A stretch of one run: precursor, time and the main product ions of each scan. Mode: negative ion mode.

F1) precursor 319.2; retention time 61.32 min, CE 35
strong (>30%): 301.2
medium (5-30%): 241.3 274.9
weak (<5%): 162.9 188.9 207.1 227.3 235.3 251.2 257.0 259.0 261.3 266.8 273.0 283.2 284.0 285.2 314.9

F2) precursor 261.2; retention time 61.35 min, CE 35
strong (>30%): 243.2
weak (<5%): 216.9 244.1 245.1

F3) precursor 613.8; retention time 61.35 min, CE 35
strong (>30%): 545.7 567.2 593.0 595.0
medium (5-30%): 177.1 233.3 235.3 282.9 294.1 299.3 337.9 341.1 392.4 407.4 470.3 483.2 485.1 506.9 511.4 516.4 517.5 521.6 554.0 564.5 568.0 575.1 577.2 578.0 590.5 595.8 604.8
weak (<5%): 369.8 425.3 477.0

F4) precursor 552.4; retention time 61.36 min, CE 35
strong (>30%): 203.9 222.0 456.2 480.2 484.6 505.9 507.4 514.1 515.9 534.1
medium (5-30%): 219.9 284.8 377.3 379.1 404.9 406.1 416.0 416.8 418.2 432.2 438.9 446.5 452.1 454.2 460.1 464.0 465.8 477.8 492.9 509.0 521.2 522.0 524.4 528.8 530.2 530.9

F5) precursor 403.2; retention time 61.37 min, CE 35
strong (>30%): 247.1 289.2 303.2 307.2 357.1 366.4 367.2 384.8 385.5
medium (5-30%): 162.9 178.0 184.1 199.3 213.1 219.0 233.0 261.1 271.4 274.9 287.3 291.4 305.2 309.2 317.6 329.4 335.3 336.0 339.4 341.3 355.9 357.9 359.1 368.2 373.7 375.2 401.3

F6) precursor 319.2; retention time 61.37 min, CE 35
strong (>30%): 301.3
medium (5-30%): 257.2 275.0 283.0
weak (<5%): 107.0 144.2 227.4 229.3 235.0 241.2 249.3 259.3 272.9 285.6 287.0 299.3 303.0

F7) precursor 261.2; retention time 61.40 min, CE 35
strong (>30%): 243.1
weak (<5%): 245.2

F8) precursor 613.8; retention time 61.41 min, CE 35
strong (>30%): 440.3 453.4 499.9 567.0 568.1 595.5
medium (5-30%): 183.0 197.1 242.8 273.1 295.0 330.0 369.0 374.3 398.6 401.5 410.1 449.5 473.2 477.4 486.3 495.4 516.0 517.1 518.4 544.8 549.9 551.1 569.2 576.2 577.4 578.1 586.2 596.4 604.7 613.6

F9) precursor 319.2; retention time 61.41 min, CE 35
strong (>30%): 301.2
medium (5-30%): 257.1 275.1 283.2
weak (<5%): 157.4 205.5 207.4 224.0 241.4 260.3 261.8 273.1 276.2 277.4 299.5 303.5 310.4

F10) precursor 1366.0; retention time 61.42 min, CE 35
strong (>30%): 1006.0

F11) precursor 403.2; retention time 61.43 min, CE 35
strong (>30%): 357.1 359.0 366.3 367.2 383.1 385.2
medium (5-30%): 128.9 136.8 171.5 219.2 226.2 227.3 231.2 247.1 263.2 271.2 273.3 305.1 307.1 311.2 317.3 318.1 325.2 329.2 331.5 335.2 339.3 343.5 365.4 369.6 373.6 375.0 386.0 387.8 394.3 395.8

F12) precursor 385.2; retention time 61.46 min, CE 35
strong (>30%): 350.2 367.3
medium (5-30%): 317.0 339.2 341.1 349.5 369.4
weak (<5%): 129.8 147.1 147.9 163.6 181.2 191.9 195.6 231.1 241.2 249.3 257.1 270.7 273.3 289.9 291.1 295.2 313.0 323.3 323.9 325.5 327.3 329.8 341.8 343.2 353.4 355.4 368.1 379.4 384.9

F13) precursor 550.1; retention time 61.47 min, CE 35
strong (>30%): 219.9 454.3 504.1 514.1
medium (5-30%): 201.8 205.0 246.1 278.8 321.0 359.3 427.8 475.6 482.0 487.6 503.4 505.4 506.5 512.1 518.0 531.7 532.6 540.7
weak (<5%): 275.5 281.5 327.8 353.0 411.9 422.1 434.4 452.2 464.4 474.1 480.2 483.1 533.4 541.3

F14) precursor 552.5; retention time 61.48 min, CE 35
strong (>30%): 221.9 456.3 505.9 508.6 516.2
medium (5-30%): 181.1 202.7 220.0 222.9 250.0 330.4 369.2 404.9 441.7 454.3 457.4 462.2 475.3 484.5 489.9 490.8 493.1 495.1 506.9 514.2 517.2 524.0 526.6 534.3 535.2
weak (<5%): 439.1 533.5

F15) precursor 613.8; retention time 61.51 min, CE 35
strong (>30%): 469.0 546.0 567.2 570.0 595.4
medium (5-30%): 418.2 470.5 487.0 498.6 526.3 537.3 549.3 550.0 551.3 559.3 567.9 568.6 570.7 576.3 577.4 590.4 592.0 596.4
weak (<5%): 222.9 329.0 472.1 517.3 539.4 557.2 594.6

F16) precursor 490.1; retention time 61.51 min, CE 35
strong (>30%): 445.6 454.2 456.3
medium (5-30%): 430.6 446.5 448.3 455.2 473.7 474.4
weak (<5%): 256.0 271.0 280.9 302.1 325.1 344.3 345.1 370.1 396.1 403.1 404.0 408.1 418.2 418.9 420.0 434.0 457.1 475.2 477.0

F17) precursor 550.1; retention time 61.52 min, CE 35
strong (>30%): 219.9 454.3 513.9
medium (5-30%): 202.0 271.8 279.6 331.9 339.3 448.1 460.2 463.7 466.9 476.0 496.1 504.2 505.0 506.5 512.2 514.6 515.5 530.3 532.0 533.1
weak (<5%): 217.8 242.8 260.0 347.2 377.1 391.0 407.1 415.0 493.0 503.4 522.7 527.1 528.9

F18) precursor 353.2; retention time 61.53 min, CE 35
strong (>30%): 335.2
medium (5-30%): 259.3 291.0 307.1 308.9 317.1 337.3
weak (<5%): 157.0 159.3 177.3 193.1 209.2 212.8 215.2 237.3 239.0 241.1 255.3 266.4 272.1 273.5 277.4 281.3 282.1 283.4 285.9 298.1 308.0 311.3 315.1 316.1 318.1 319.2 324.5 326.9 336.1

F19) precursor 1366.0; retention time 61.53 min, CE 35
strong (>30%): 1006.2 1206.0 1274.1

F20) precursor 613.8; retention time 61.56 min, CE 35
strong (>30%): 488.0 502.1 524.3 527.6 536.3 567.1 568.3 577.3 595.5 605.9
medium (5-30%): 311.1 327.0 413.2 418.4 425.6 429.0 465.5 476.6 505.5 517.9 526.0 531.2 554.3 569.5 572.8 576.4 578.4 584.6 598.2 604.3 608.8

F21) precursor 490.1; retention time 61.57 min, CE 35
strong (>30%): 445.5 446.4 454.2 456.3
medium (5-30%): 407.0 455.2 474.1
weak (<5%): 166.2 200.9 232.0 261.2 272.1 285.9 298.0 301.0 345.0 388.9 390.5 391.6 401.4 403.8 420.4 424.2 425.2 428.2 429.1 432.4 447.4 451.7 457.3 477.3 482.8

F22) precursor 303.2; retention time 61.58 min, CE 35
strong (>30%): 285.2
weak (<5%): 146.9 191.6 207.0 223.3 229.0 241.2 245.1 257.1 259.0 260.2 267.4 287.4

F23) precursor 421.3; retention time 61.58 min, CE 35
strong (>30%): 301.2 339.4 357.3 375.1 377.2 385.1 386.2 403.4 412.4
medium (5-30%): 166.8 173.1 182.9 199.1 217.2 233.2 253.4 266.9 281.4 297.2 306.0 325.4 326.7 333.1 335.9 358.9 359.8 362.0 377.9 380.2 383.1 392.8 401.3 404.1 406.1
weak (<5%): 208.9 368.0

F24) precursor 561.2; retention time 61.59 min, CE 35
strong (>30%): 225.2 242.8 275.1 349.0 444.2 499.2 515.1 515.8 543.2 544.2 558.8
medium (5-30%): 195.8 271.1 283.0 299.2 321.1 322.7 333.2 341.3 395.1 449.2 465.1 479.0 493.3 501.1 502.7 505.7 517.5 523.1 524.2 524.9 528.4 541.0 551.8 552.7 560.9

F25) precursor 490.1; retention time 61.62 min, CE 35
strong (>30%): 454.2
medium (5-30%): 444.2 452.3 455.2 471.9
weak (<5%): 284.1 316.1 328.2 394.3 397.6 401.8 405.5 415.4 419.1 429.3 431.2 436.4 446.0 462.2 470.2 487.4

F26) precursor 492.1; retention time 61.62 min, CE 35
strong (>30%): 445.5 454.2 456.2
medium (5-30%): 428.8 446.3 455.1 474.3 475.4 482.5
weak (<5%): 188.4 235.4 242.2 261.7 268.7 299.0 345.2 347.7 361.3 377.9 401.5 402.1 402.9 407.1 412.3 423.9 447.2 477.8

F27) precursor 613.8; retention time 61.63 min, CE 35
strong (>30%): 568.3 578.0 595.2 596.2
medium (5-30%): 309.0 383.0 398.6 399.5 401.2 426.8 481.1 490.2 501.3 517.4 524.1 533.1 555.1 557.0 567.2 569.5 570.2 580.2 583.5 591.9 592.9 603.5 604.8

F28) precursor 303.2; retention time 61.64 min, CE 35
strong (>30%): 285.2
weak (<5%): 147.1 259.2 269.4 271.2 287.4

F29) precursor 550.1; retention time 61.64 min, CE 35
strong (>30%): 219.9 454.2 514.1
medium (5-30%): 201.9 253.0 255.2 451.3 460.0 472.3 476.2 478.2 481.8 486.2 487.3 488.4 503.6 504.6 505.4 512.0 517.2 518.1 521.9 527.5 531.9 534.9
weak (<5%): 177.9 215.8 266.3 282.9 303.2 316.0 444.1 491.8 492.9 502.0 531.0

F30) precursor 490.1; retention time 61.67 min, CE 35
strong (>30%): 454.2
medium (5-30%): 443.4 444.2
weak (<5%): 195.0 327.3 363.4 373.1 392.3 394.1 395.1 421.7 427.0 430.4 445.2 447.1 452.2 455.3 459.7 470.0 471.5 472.3 473.3

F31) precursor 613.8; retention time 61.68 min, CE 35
strong (>30%): 499.1 517.3 567.6 568.3 581.7 591.6 595.6 596.3
medium (5-30%): 218.9 312.0 313.0 317.1 330.5 341.2 365.1 381.5 394.0 409.4 423.3 435.9 437.2 454.1 456.2 467.1 473.3 480.4 507.0 508.1 509.9 518.1 545.8 570.7 584.7 585.8 589.4 594.0

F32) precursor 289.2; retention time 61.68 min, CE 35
strong (>30%): 271.2
weak (<5%): 159.1 245.3 253.0 273.3

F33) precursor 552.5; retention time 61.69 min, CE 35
strong (>30%): 222.0 456.3 505.8 516.1 535.1
medium (5-30%): 203.7 219.9 344.3 391.3 405.0 420.0 429.5 431.1 436.4 447.1 465.1 477.8 483.9 490.1 491.8 495.6 498.3 499.0 507.0 514.2 520.4 533.4 534.1 537.1 542.6 552.6
weak (<5%): 203.0 225.0 395.1 492.4 508.6

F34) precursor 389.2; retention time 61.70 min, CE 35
strong (>30%): 347.1 352.1 353.1 371.5
medium (5-30%): 233.0 247.3 261.2 274.9 285.3 289.4 292.8 298.9 310.2 316.1 343.1 345.3 351.0 370.8 372.3 379.8 381.5
weak (<5%): 219.0 242.9 245.3 248.2 262.7 295.5 303.3 317.3 327.2 330.2 330.8 343.9 354.0 359.0 373.1

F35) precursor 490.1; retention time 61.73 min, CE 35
strong (>30%): 454.2
medium (5-30%): 446.1
weak (<5%): 169.1 244.3 319.2 373.3 404.9 418.2 442.0 443.2 444.1 450.4 452.2 453.1 455.0 457.7 471.4 472.0 472.7 475.7 481.6

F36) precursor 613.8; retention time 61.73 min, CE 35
strong (>30%): 263.0 341.3 487.3 495.2 517.4 559.2 567.4 569.7 578.1 581.6 588.8 595.2 595.9 613.4
medium (5-30%): 364.9 405.5 431.3 455.3 501.8 507.3 511.2 512.9 527.1 529.2 535.0 550.0 553.7 555.0 555.9 566.6 568.6 582.6 585.5 587.1 591.3 598.0

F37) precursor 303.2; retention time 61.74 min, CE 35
strong (>30%): 285.2
weak (<5%): 147.0 241.3 257.0 259.1 287.2

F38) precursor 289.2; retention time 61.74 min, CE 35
strong (>30%): 271.2
weak (<5%): 243.1 245.0 260.0 269.4 273.2

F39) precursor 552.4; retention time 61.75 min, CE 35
strong (>30%): 221.9 456.3 514.1 516.1
medium (5-30%): 162.8 179.2 203.9 282.0 327.1 350.2 420.6 422.1 451.3 457.2 463.9 464.9 484.7 485.3 487.0 498.0 506.1 525.1 533.9 534.5 537.0
weak (<5%): 201.9 349.1 359.4 374.5 385.2 404.1 405.2 468.5 479.8 517.2 535.6

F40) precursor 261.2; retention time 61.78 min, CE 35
strong (>30%): 243.2
weak (<5%): 245.2

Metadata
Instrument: LTQ-FT (Thermo Fisher Scientific)
Sample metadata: a blank or control run
Project: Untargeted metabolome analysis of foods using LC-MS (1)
